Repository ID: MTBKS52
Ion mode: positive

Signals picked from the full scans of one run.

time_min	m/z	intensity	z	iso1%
14.82	467.280	5.9e1	-	-
14.82	548.512	3.6e1	-	-
14.82	245.876	3.4e1	-	-
14.82	506.476	3.4e1	-	-
14.82	646.624	2.3e1	-	-
14.82	470.470	1.9e1	-	-
14.82	495.466	1.8e1	-	-
14.82	572.503	1.8e1	-	-
14.83	576.554	2.9e1	-	-
14.83	110.019	2.6e1	-	-
14.83	113.966	1.6e1	-	-
14.84	873.513	8.8e1	1	41
14.84	454.225	2.8e1	-	-
14.84	466.252	2.8e1	-	-
14.84	521.497	2.1e1	-	-
14.85	543.210	3.9e1	-	-
14.85	482.470	3.9e1	-	-
14.85	594.591	3.1e1	-	-
14.86	616.572	2.1e1	-	-
14.86	600.538	1.7e1	-	-
14.87	508.274	6.5e1	-	-
14.87	510.502	4.1e1	-	-
14.87	620.604	2.9e1	-	-
14.87	256.914	1.9e1	-	-
14.87	484.476	2.6e1	-	-
14.87	563.535	1.6e1	-	-
14.88	518.470	3.5e1	-	-
14.88	543.192	2.8e1	-	-
14.88	607.594	2.1e1	-	-
14.88	588.553	2.1e1	-	-
14.88	565.539	1.7e1	-	-
14.89	494.474	5.4e1	-	-
14.89	554.574	3.4e1	-	-
14.89	618.595	2.7e1	-	-
14.89	154.969	1.9e1	-	-
14.89	551.536	1.8e1	-	-
14.90	546.512	3.4e1	-	-
14.90	532.486	3.3e1	-	-
14.90	492.456	3.2e1	-	-
14.90	600.405	2.2e1	-	-
14.91	143.960	8.5e1	-	-
14.91	634.618	3.5e1	-	-
14.91	610.629	2.3e1	-	-
14.91	507.468	2.0e1	-	-
14.91	599.411	1.7e1	-	-
14.92	541.203	6.2e1	-	-
14.92	142.990	3.4e1	-	-
14.93	480.458	3.5e1	-	-
14.93	138.977	3.2e1	-	-
14.93	606.589	3.1e1	-	-
14.93	588.544	2.8e1	-	-
14.93	574.534	2.7e1	-	-
14.93	244.891	1.9e1	-	-
14.94	520.486	3.8e1	-	-
14.94	580.213	2.8e1	-	-
14.94	650.665	2.1e1	-	-
14.94	539.543	1.8e1	-	-
14.94	468.287	1.7e1	-	-
14.95	243.886	7.8e1	-	-
14.95	145.955	5.0e1	-	-
14.95	550.529	4.5e1	-	-
14.95	592.577	3.6e1	-	-
14.95	529.249	3.1e1	-	-
14.95	648.654	3.0e1	-	-
14.95	549.522	2.0e1	-	-
14.96	536.521	5.0e1	-	-
14.96	508.271	4.5e1	-	-
14.96	566.567	4.3e1	-	-
14.96	618.585	3.3e1	-	-
14.96	568.578	3.0e1	-	-
14.96	313.903	2.6e1	-	-
14.97	223.986	6.4e1	-	-
14.97	113.013	5.2e1	-	-
14.97	482.462	4.6e1	-	-
14.97	538.534	4.3e1	-	-
14.97	580.580	3.7e1	-	-
14.97	560.515	3.7e1	-	-
14.97	593.584	2.5e1	-	-
14.97	138.973	2.5e1	-	-
14.97	137.960	2.4e1	-	-
14.97	521.495	1.7e1	-	-
14.98	140.995	7.8e1	-	-
14.98	141.983	6.8e1	-	-
14.98	524.511	4.5e1	-	-
14.98	580.565	4.2e1	-	-
14.98	284.918	3.3e1	-	-
14.98	468.454	3.1e1	-	-
14.98	117.958	1.6e1	-	-
14.98	605.587	1.6e1	-	-
14.99	141.957	4.2e1	-	-
14.99	592.574	3.9e1	-	-
14.99	558.504	2.4e1	-	-
14.99	125.972	2.0e1	-	-
15.00	429.271	4.8e1	-	-
15.00	582.584	3.7e1	-	-
15.00	335.176	3.1e1	-	-
15.00	313.910	2.8e1	-	-
15.00	670.630	1.9e1	-	-
15.00	589.561	1.6e1	-	-
15.01	604.581	4.0e1	-	-
15.01	241.884	3.9e1	-	-
15.01	642.465	1.9e1	-	-
15.01	644.601	1.8e1	-	-
15.02	581.580	3.0e1	-	-
15.02	509.480	2.7e1	-	-
15.02	630.585	2.7e1	-	-
15.02	551.530	2.2e1	-	-
15.03	646.627	3.0e1	-	-
15.03	563.522	2.4e1	-	-
15.03	660.644	2.1e1	-	-
15.03	621.626	2.1e1	-	-
15.04	512.518	4.3e1	-	-
15.04	540.554	3.5e1	-	-
15.04	829.505	3.1e1	-	-
15.04	183.961	2.2e1	-	-
15.04	591.574	1.9e1	-	-
15.04	243.884	7.7e1	-	-
15.04	574.526	4.7e1	-	-
15.04	606.593	4.4e1	-	-
15.04	480.452	3.6e1	-	-
15.04	376.318	3.6e1	-	-
15.04	632.611	3.1e1	-	-
15.04	619.609	2.4e1	-	-
15.05	101.071	4.2e1	-	-
15.05	645.600	2.1e1	-	-
15.05	478.440	2.1e1	-	-
15.05	623.621	1.9e1	-	-
15.05	507.474	1.8e1	-	-
15.06	566.559	4.6e1	1	57
15.06	114.012	2.1e1	-	-
15.06	519.486	1.7e1	-	-
15.07	510.508	5.7e1	-	-
15.07	546.507	5.0e1	-	-
15.07	536.508	4.8e1	-	-
15.07	100.956	2.5e1	-	-
15.08	496.481	5.5e1	-	-
15.08	620.605	3.5e1	-	-
15.08	572.515	2.9e1	-	-
15.08	605.594	2.1e1	-	-
15.09	534.499	6.1e1	-	-
15.09	492.452	3.8e1	-	-
15.09	624.638	3.3e1	-	-
15.09	737.482	2.7e1	-	-
15.09	616.584	2.4e1	-	-
15.09	143.067	2.2e1	-	-
15.09	538.527	5.3e1	-	-
15.09	494.466	4.7e1	-	-
15.09	284.911	4.1e1	-	-
15.09	137.964	2.5e1	-	-
15.09	903.528	2.4e1	-	-
15.09	674.650	2.0e1	-	-
15.10	564.545	5.7e1	-	-
15.10	110.018	4.5e1	-	-
15.10	737.465	3.2e1	-	-
15.10	497.484	3.1e1	-	-
15.10	154.971	2.8e1	-	-
15.10	666.654	2.1e1	-	-
15.10	103.956	2.0e1	-	-
15.10	507.461	2.0e1	-	-
15.10	385.197	1.8e1	-	-
15.11	562.537	5.7e1	-	-
15.11	580.577	5.1e1	-	-
15.11	533.430	4.2e1	-	-
15.11	142.987	4.0e1	-	-
15.11	610.623	3.4e1	-	-
15.11	495.468	2.7e1	-	-
15.12	562.523	5.0e1	-	-
15.12	484.486	3.2e1	-	-
15.12	634.632	3.2e1	-	-
15.12	511.500	3.1e1	-	-
15.12	660.631	2.5e1	-	-
15.12	143.071	2.1e1	-	-
15.13	165.987	4.3e1	-	-
15.13	588.548	4.2e1	-	-
15.13	101.009	4.1e1	-	-
15.13	494.804	2.5e1	-	-
15.14	142.990	5.3e1	-	-
15.14	114.015	2.5e1	-	-
15.15	223.988	8.7e1	-	-
15.15	560.518	5.1e1	1	41
15.15	313.271	8.4e1	-	-
15.15	520.486	5.8e1	1	44
15.15	566.570	5.7e1	-	-
15.15	559.380	2.9e1	-	-
15.15	544.492	2.7e1	-	-
15.15	975.573	2.2e1	-	-
15.16	548.520	6.0e1	-	-
15.16	593.578	3.3e1	-	-
15.16	241.888	2.7e1	-	-
15.16	101.963	2.2e1	-	-
15.16	190.001	1.7e1	-	-
15.17	538.527	7.3e1	-	-
15.17	520.477	5.0e1	-	-
15.17	413.305	3.3e1	-	-
15.17	619.588	1.8e1	-	-
15.18	508.482	7.0e1	1	39
15.18	592.581	4.6e1	-	-
15.18	642.592	3.2e1	-	-
15.18	117.960	2.6e1	-	-
15.18	113.516	1.8e1	-	-
15.19	606.601	5.7e1	-	-
15.19	609.595	2.3e1	-	-
15.19	530.475	2.1e1	-	-
15.19	440.422	1.8e1	-	-
15.20	510.498	7.0e1	-	-
15.20	165.993	5.1e1	-	-
15.20	560.508	5.0e1	-	-
15.20	590.561	4.8e1	-	-
15.20	620.609	4.5e1	1	56
15.20	678.469	4.3e1	-	-
15.20	582.582	4.2e1	-	-
15.20	183.963	2.6e1	-	-
15.20	569.578	2.4e1	-	-
15.20	545.484	1.6e1	-	-
15.20	113.965	3.7e1	-	-
15.20	525.520	3.1e1	-	-
15.20	565.551	2.8e1	-	-
15.20	156.990	2.2e1	-	-
15.20	647.636	2.1e1	-	-
15.20	510.396	1.9e1	-	-
15.20	514.520	1.8e1	-	-
15.20	541.206	1.8e1	-	-
15.20	124.962	1.6e1	-	-
15.21	636.638	3.9e1	-	-
15.21	577.555	2.3e1	-	-
15.21	527.542	2.2e1	-	-
15.21	614.565	2.1e1	-	-
15.21	125.978	1.8e1	-	-
15.22	553.544	2.7e1	-	-
15.23	145.956	6.9e1	-	-
15.23	540.542	6.0e1	-	-
15.23	515.353	4.3e1	-	-
15.23	518.470	3.4e1	-	-
15.23	284.908	2.8e1	-	-
15.23	611.634	1.9e1	-	-
15.24	100.011	7.2e1	-	-
15.24	496.486	6.0e1	-	-
15.24	672.620	3.1e1	-	-
15.24	504.455	3.1e1	-	-
15.24	549.523	3.0e1	-	-
15.24	470.466	2.4e1	-	-
15.24	178.993	2.0e1	-	-
15.25	243.887	8.0e1	-	-
15.25	223.988	7.9e1	-	-
15.25	632.612	5.2e1	-	-
15.25	604.577	4.5e1	-	-
15.25	546.497	4.5e1	-	-
15.25	646.636	3.9e1	-	-
15.25	621.613	2.5e1	-	-
15.25	586.522	2.4e1	-	-
15.25	286.908	2.0e1	-	-
15.26	243.883	8.5e1	-	-
15.26	580.574	6.5e1	-	-
15.26	594.593	5.9e1	-	-
15.26	562.530	5.9e1	-	-
15.26	165.989	4.0e1	-	-
15.26	830.503	3.4e1	-	-
15.26	567.567	2.6e1	-	-
15.26	656.599	2.4e1	-	-
15.26	522.501	7.5e1	-	-
15.26	576.546	5.6e1	-	-
15.26	494.472	5.5e1	-	-
15.26	829.516	5.2e1	1	59
15.26	140.955	2.3e1	-	-
15.27	829.500	6.7e1	1	45
15.27	471.332	5.0e1	-	-
15.27	100.960	3.3e1	-	-
15.27	158.964	2.2e1	-	-
15.28	581.576	3.0e1	-	-
15.28	535.501	2.9e1	-	-
15.28	635.629	2.8e1	-	-
15.28	124.962	2.0e1	-	-
15.29	606.601	5.7e1	-	-
15.29	568.579	5.3e1	-	-
15.29	602.559	4.1e1	-	-
15.29	610.618	3.2e1	-	-
15.29	555.559	2.4e1	-	-
15.30	538.532	7.1e1	-	-
15.30	508.487	6.2e1	-	-
15.30	596.606	3.9e1	-	-
15.31	536.518	8.8e1	-	-
15.31	507.263	3.7e1	-	-
15.31	544.483	3.4e1	-	-
15.31	648.644	3.2e1	-	-
15.31	662.669	2.9e1	-	-
15.31	765.496	2.9e1	-	-
15.31	244.893	1.9e1	-	-
15.31	548.512	7.8e1	-	-
15.31	524.513	7.5e1	-	-
15.31	506.472	5.1e1	-	-
15.31	586.523	3.6e1	-	-
15.31	492.461	3.2e1	-	-
15.31	302.895	2.0e1	-	-
15.32	138.977	5.6e1	-	-
15.32	498.501	4.7e1	-	-
15.32	505.252	4.6e1	-	-
15.32	591.564	3.2e1	-	-
15.32	649.647	2.9e1	-	-
15.32	603.564	2.5e1	-	-
15.33	496.490	5.4e1	-	-
15.33	616.582	5.1e1	-	-
15.33	636.644	4.5e1	-	-
15.33	379.281	4.3e1	-	-
15.33	470.469	3.5e1	-	-
15.33	528.546	2.0e1	-	-
15.33	531.248	1.7e1	-	-
15.34	550.534	8.6e1	-	-
15.34	552.546	8.3e1	-	-
15.34	186.979	7.5e1	-	-
15.34	582.595	5.8e1	1	35
15.34	551.530	3.8e1	-	-
15.34	547.498	2.5e1	-	-
15.34	124.966	1.7e1	-	-
15.34	156.993	1.7e1	-	-
15.34	372.103	1.7e1	-	-
15.35	560.516	6.7e1	-	-
15.35	546.506	5.1e1	-	-
15.35	101.506	5.0e1	-	-
15.35	572.508	3.8e1	-	-
15.35	631.602	2.3e1	-	-
15.35	527.234	1.7e1	-	-
15.36	618.597	4.6e1	-	-
15.36	480.453	3.6e1	-	-
15.36	828.548	2.1e1	-	-
15.36	112.968	1.6e1	-	-
15.37	522.503	7.8e1	-	-
15.37	568.571	5.1e1	-	-
15.37	499.506	2.1e1	-	-
15.37	615.575	1.7e1	-	-
15.37	524.517	7.9e1	-	-
15.37	634.621	5.9e1	-	-
15.37	520.485	5.8e1	-	-
15.37	165.993	5.2e1	-	-
15.37	602.567	4.4e1	-	-
15.37	656.618	2.3e1	-	-
15.38	427.295	5.1e1	-	-
15.38	494.461	5.0e1	-	-
15.39	578.560	8.1e1	-	-
15.39	548.518	8.0e1	1	46
15.39	566.560	7.4e1	-	-
15.39	546.495	5.6e1	-	-
15.39	658.623	3.8e1	-	-
15.39	114.015	2.8e1	-	-
15.39	631.592	2.4e1	-	-
15.40	581.589	3.2e1	-	-
15.40	642.597	2.7e1	-	-
15.40	495.474	2.6e1	-	-
15.40	471.333	2.3e1	-	-
15.40	570.597	2.3e1	-	-
15.40	456.440	1.9e1	-	-
15.40	485.486	1.7e1	-	-
15.41	638.651	3.8e1	-	-
15.41	509.491	3.1e1	-	-
15.41	628.572	2.9e1	-	-
15.41	504.452	2.8e1	-	-
15.41	483.471	1.9e1	-	-
15.42	115.964	5.4e1	-	-
15.42	586.541	4.3e1	-	-
15.42	457.350	3.7e1	-	-
15.42	674.653	2.9e1	-	-
15.42	594.601	7.3e1	-	-
15.42	532.486	4.5e1	-	-
15.42	165.989	4.5e1	-	-
15.42	525.518	4.3e1	-	-
15.42	579.564	3.8e1	-	-
15.42	567.569	3.6e1	-	-
15.42	652.669	3.2e1	-	-
15.42	478.436	2.4e1	-	-
15.42	178.994	1.6e1	-	-
15.43	593.581	3.8e1	-	-
15.43	521.489	2.8e1	-	-
15.43	635.634	2.7e1	-	-
15.43	497.488	2.5e1	-	-
15.43	516.450	2.0e1	-	-
15.44	620.616	5.7e1	-	-
15.44	618.592	5.6e1	-	-
15.44	492.453	3.5e1	-	-
15.44	569.581	2.1e1	-	-
15.44	679.679	1.7e1	-	-
15.45	592.587	6.5e1	-	-
15.45	591.556	3.7e1	-	-
15.45	369.297	3.0e1	-	-
15.45	702.675	2.5e1	-	-
15.45	513.512	2.5e1	-	-
15.45	684.624	1.9e1	-	-
15.45	385.289	1.6e1	-	-
15.46	588.550	6.1e1	-	-
15.46	383.274	5.1e1	-	-
15.46	498.499	4.8e1	-	-
15.46	638.642	3.9e1	-	-
15.46	662.659	3.7e1	-	-
15.46	586.529	3.6e1	-	-
15.46	633.617	3.0e1	-	-
15.46	509.481	3.0e1	-	-
15.46	527.536	2.7e1	-	-
15.47	578.566	8.5e1	-	-
15.47	510.502	7.9e1	-	-
15.47	574.533	6.6e1	-	-
15.47	660.645	4.5e1	-	-
15.47	482.463	4.2e1	-	-
